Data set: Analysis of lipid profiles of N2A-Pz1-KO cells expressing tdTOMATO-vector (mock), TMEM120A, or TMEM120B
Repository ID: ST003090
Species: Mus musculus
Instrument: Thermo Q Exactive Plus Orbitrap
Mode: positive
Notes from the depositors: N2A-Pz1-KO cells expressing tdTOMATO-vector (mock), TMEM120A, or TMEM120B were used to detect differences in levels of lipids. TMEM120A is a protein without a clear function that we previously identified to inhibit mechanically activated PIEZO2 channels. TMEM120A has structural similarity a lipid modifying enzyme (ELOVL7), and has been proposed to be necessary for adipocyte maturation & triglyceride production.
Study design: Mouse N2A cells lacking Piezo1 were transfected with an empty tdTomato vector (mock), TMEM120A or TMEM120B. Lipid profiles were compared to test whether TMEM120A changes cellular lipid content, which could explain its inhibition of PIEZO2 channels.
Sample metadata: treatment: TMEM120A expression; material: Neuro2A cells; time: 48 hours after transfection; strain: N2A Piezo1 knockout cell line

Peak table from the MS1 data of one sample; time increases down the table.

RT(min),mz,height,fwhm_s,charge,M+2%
14.89,678.6021,2.6e5,12,-,-
14.89,669.6575,1.8e5,10,-,-
14.89,878.6627,1.8e5,12,1,-
14.89,719.5774,9.1e4,5,-,-
14.90,896.7096,8.1e5,17,-,-
14.90,858.6933,7.5e5,15,-,-
14.90,672.5914,7.4e5,12,1,-
14.90,1014.6228,4.4e5,10,1,-
14.90,679.4296,3.9e5,11,-,-
14.90,638.7007,3.0e5,11,-,-
14.90,726.6595,1.6e5,18,-,-
14.90,702.6233,1.2e5,6,-,-
14.90,827.6689,9.1e4,7,-,-
14.91,628.5869,4.5e5,16,1,-
14.91,551.5869,4.2e5,8,1,-
14.91,776.6894,1.5e5,12,-,-
14.91,624.6290,1.1e5,6,-,-
14.91,732.6699,9.6e4,5,-,-
14.91,671.5574,4.8e5,12,-,-
14.91,637.6319,3.7e5,10,-,-
14.91,1043.6862,1.6e5,9,-,-
14.91,679.6052,1.4e5,8,-,-
14.91,1099.7489,1.3e5,10,-,-
14.92,1013.6196,7.5e5,10,-,-
14.92,806.6894,6.1e5,14,1,-
14.92,897.7125,4.4e5,17,-,-
14.92,999.6314,4.3e5,11,-,-
14.92,859.6968,3.8e5,15,1,-
14.92,920.7090,2.7e5,22,-,-
14.92,581.6334,2.3e5,9,1,-
14.92,790.6574,1.6e5,10,-,-
14.92,596.5971,1.5e5,9,-,-
14.92,324.3619,1.3e5,7,-,-
14.92,915.6612,1.3e5,6,-,-
14.92,736.6803,1.2e5,11,-,-
14.93,654.6022,5.4e5,13,1,-
14.93,770.6493,3.0e5,12,1,-
14.93,569.5497,2.8e5,11,1,-
14.93,632.5688,2.7e5,10,-,-
14.93,716.6174,1.4e5,4,-,-
14.93,750.6395,1.4e5,10,-,-
14.93,1121.1328,1.2e5,4,-,-
14.94,884.7090,2.6e5,13,1,-
14.94,1019.6067,2.5e5,10,-,-
14.94,672.5610,2.4e5,11,-,-
14.94,680.4331,1.9e5,9,-,-
14.94,1146.1446,1.8e5,6,-,-
14.94,654.5656,1.6e5,10,-,-
14.94,662.6435,1.6e5,12,-,-
14.94,1188.1553,1.5e5,3,1,-
14.94,332.1487,1.3e5,44,-,-
14.95,589.5545,2.6e5,9,-,-
14.95,568.6124,1.9e5,10,-,-
14.95,921.7126,1.8e5,14,-,-
14.95,1101.1708,1.6e5,7,-,-
14.95,618.6171,1.4e5,11,-,-
14.96,895.6957,4.0e5,26,-,-
14.96,1120.1290,1.5e5,6,-,-
14.96,353.1740,1.0e5,8,-,-
14.97,534.5603,6.2e5,12,1,-
14.97,610.6596,4.3e5,11,1,-
14.97,649.5761,2.0e5,11,-,-
14.97,860.6753,1.4e5,12,-,-
14.97,1147.1479,1.3e5,5,-,-
14.98,856.7142,7.8e5,13,1,16
14.98,587.5842,4.5e5,11,-,-
14.98,623.6553,2.0e5,11,-,-
14.98,626.5978,1.7e5,6,-,-
14.98,609.6280,1.6e5,9,-,-
14.98,758.6044,9.6e4,6,-,-
14.98,854.6617,2.5e5,11,-,-
14.98,796.6647,1.5e5,10,1,-
14.98,551.5391,1.5e5,12,-,-
14.98,544.4930,1.1e5,8,-,-
14.98,683.6169,9.8e4,8,-,-
14.98,773.6685,9.4e4,10,-,-
14.99,692.6179,7.0e5,12,-,-
14.99,894.6924,6.9e5,26,-,-
14.99,633.6362,6.5e5,12,1,-
14.99,1130.1973,3.8e5,8,1,42
14.99,814.6671,2.3e5,11,-,-
14.99,800.6870,1.7e5,11,-,-
14.99,576.5061,1.4e5,16,-,-
14.99,1178.1708,1.1e5,7,1,-
14.99,759.5717,1.0e5,26,-,-
15.00,560.5759,6.1e5,13,1,-
15.00,737.7482,4.7e5,12,1,-
15.00,635.5575,4.5e5,10,-,-
15.00,594.9433,3.0e5,460,-,-
15.00,588.5877,2.0e5,10,-,-
15.00,906.7507,1.5e5,13,1,-
15.00,681.6208,1.2e5,15,-,-
15.00,693.7218,1.1e5,7,-,-
15.00,1042.8394,1.0e5,9,-,-
15.01,672.6254,3.9e5,9,1,-
15.01,849.7035,1.5e5,17,-,-
15.01,855.6658,1.3e5,13,-,-
15.02,693.6213,3.9e5,13,-,-
15.02,612.5915,3.8e5,13,1,-
15.03,702.6597,7.2e5,11,1,-
15.03,586.5759,4.3e5,16,-,-
15.03,595.5653,1.5e5,12,-,-
15.03,370.4036,1.4e5,10,-,-
15.03,1071.5825,1.3e5,12,-,-
15.03,667.6213,1.0e5,6,-,-
15.03,434.3106,9.5e4,9,-,-
15.04,848.7000,8.0e5,14,-,-
15.04,674.6071,4.6e5,13,1,-
15.04,676.6588,2.8e5,10,1,-
15.04,843.7299,2.6e5,16,-,-
15.04,542.5137,1.9e5,9,-,-
15.04,714.6962,1.7e5,12,1,-
15.04,818.6981,1.6e5,15,-,-
15.04,541.4803,1.6e5,12,-,-
15.04,880.6770,1.6e5,7,-,-
15.04,844.7133,1.4e5,14,-,-
15.04,804.7211,1.4e5,11,-,-
15.04,701.6834,1.4e5,10,-,-
15.04,353.1741,1.0e5,115,-,-
15.04,831.6667,6.0e5,14,-,-
15.04,786.6808,4.1e5,14,1,-
15.04,680.6176,2.8e5,13,-,-
15.04,586.5911,2.1e5,11,1,-
15.04,655.5857,2.0e5,26,-,-
15.04,601.5182,1.7e5,20,-,-
15.04,707.6149,1.6e5,12,-,-
15.04,695.7010,1.1e5,12,-,-
15.04,718.6331,1.1e5,3,-,-
15.04,932.7658,1.1e5,13,-,-
15.04,1045.8585,9.3e4,5,-,-
15.05,644.6077,5.0e5,9,1,-
15.05,751.7639,4.8e5,12,1,-
15.05,632.6094,4.6e5,11,-,-
15.05,728.6755,2.2e5,12,-,-
15.05,726.6959,2.1e5,13,1,-
15.05,625.5762,2.0e5,11,-,-
15.05,857.6816,1.0e5,9,-,-
15.05,876.7213,8.9e4,5,-,-
15.06,613.5756,4.3e5,10,-,-
15.06,700.6801,2.7e5,12,-,-
15.06,638.6068,1.3e5,12,-,-
15.06,664.6015,1.2e5,9,-,-
15.06,881.6804,9.1e4,7,-,-
15.07,540.4769,4.2e5,10,-,-
15.07,738.6960,9.4e4,8,-,-
15.08,1148.1600,1.8e5,9,1,-
15.08,712.6805,1.6e5,17,-,-
15.08,729.6784,1.4e5,12,-,-
15.08,634.6503,1.4e5,11,1,-
15.08,555.4766,8.9e4,6,-,-
15.09,661.5729,1.8e5,12,-,-
15.09,665.6626,1.0e5,11,-,-
15.10,656.5810,5.9e5,12,1,-
15.10,647.5578,3.2e5,12,1,-
15.10,651.5918,1.5e5,9,-,-
15.10,1044.8552,1.4e5,12,-,-
15.10,551.5505,1.2e5,7,-,-
15.11,649.6103,4.3e5,11,-,-
15.11,650.6077,3.5e5,11,1,-
15.11,670.6696,3.2e5,11,1,-
15.11,676.6233,1.5e5,14,-,-
15.11,684.6853,1.4e5,12,-,-
15.11,609.4845,1.3e5,9,-,-
15.11,819.7020,1.0e5,12,-,-
15.11,861.7125,1.5e5,15,-,-
15.11,651.6265,1.3e5,11,-,-
15.11,372.3183,1.0e5,54,-,-
15.11,607.5540,9.6e4,7,-,-
15.11,762.5889,9.4e4,4,-,-
15.12,673.5731,2.8e5,11,1,-
15.12,664.6592,1.8e5,11,-,-
15.12,688.6224,1.4e5,11,-,-
15.12,558.5087,1.4e5,12,-,-
15.13,648.6069,8.4e5,12,-,-
15.13,631.5641,6.6e5,26,1,-
15.13,670.6226,3.9e5,10,-,-
15.13,772.6654,1.6e5,19,-,-
15.13,967.8184,9.4e4,10,1,-
15.14,886.7247,4.4e5,15,-,-
15.14,696.6852,2.3e5,11,1,-
15.14,744.6701,1.1e5,16,-,-
15.15,924.7406,3.2e5,16,1,-
15.15,620.5757,3.0e5,10,-,-
15.15,682.5968,2.2e5,10,-,-
15.15,838.7120,1.2e5,11,-,-
15.15,817.6862,1.1e5,17,-,-
15.15,619.5483,1.0e5,12,-,-
15.15,838.7483,9.5e4,18,-,-
15.16,591.5702,8.8e5,12,1,10
15.16,603.6012,1.9e5,10,-,-
15.16,568.5292,1.8e5,12,1,-
15.16,740.7118,1.7e5,19,1,-
15.17,611.5873,3.1e5,10,-,-
15.17,887.7282,2.5e5,14,-,-
15.17,860.7094,2.0e5,14,-,-
15.17,682.6333,4.1e5,15,1,-
15.17,618.5448,2.5e5,10,-,-
15.17,621.5793,1.9e5,11,-,-
15.17,856.6997,1.4e5,9,1,-
15.17,652.6605,9.3e4,7,-,-
